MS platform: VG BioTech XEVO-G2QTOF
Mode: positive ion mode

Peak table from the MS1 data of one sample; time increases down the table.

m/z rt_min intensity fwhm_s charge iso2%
197.115 4.98 1.4e2 3 - -
836.262 4.98 1.2e2 2 - -
839.338 4.99 2.2e2 2 - -
438.191 4.99 1.6e2 2 - -
606.287 4.99 2.0e2 2 - -
630.202 4.99 1.7e2 2 - -
102.015 4.99 1.1e2 3 - -
186.957 5.00 2.2e2 6 - -
577.166 5.00 2.2e2 4 - -
130.009 5.00 3.1e2 2 - -
563.190 5.00 2.6e2 10 - -
565.173 5.00 2.2e2 4 - -
565.203 5.00 2.0e2 3 - -
625.284 5.00 1.3e2 1 - -
224.165 5.00 1.3e2 3 - -
533.171 5.00 1.6e2 3 - -
188.957 5.00 1.4e2 1 - -
449.112 5.01 4.1e2 6 - -
628.171 5.01 3.8e2 5 1 -
143.038 5.01 2.1e2 4 - -
416.348 5.01 2.2e2 3 - -
355.105 5.01 1.7e2 7 - -
581.212 5.04 3.8e2 3 - -
251.165 5.04 1.4e2 7 - -
175.147 5.04 1.3e2 11 - -
190.954 5.04 1.1e2 6 - -
666.188 5.06 4.0e2 7 - -
492.176 5.06 3.0e2 5 - -
195.138 5.06 2.4e2 25 - -
604.264 5.06 1.9e2 7 - -
193.123 5.06 1.3e2 14 - -
763.129 5.08 3.7e2 13 1 51
497.209 5.08 2.8e2 9 - -
648.296 5.08 2.0e2 7 - -
211.130 5.08 2.0e2 3 - -
163.041 5.09 2.5e2 11 - -
498.222 5.09 2.0e2 7 - -
648.264 5.09 1.6e2 8 - -
147.115 5.09 1.3e2 5 - -
763.148 5.11 1.8e2 10 - -
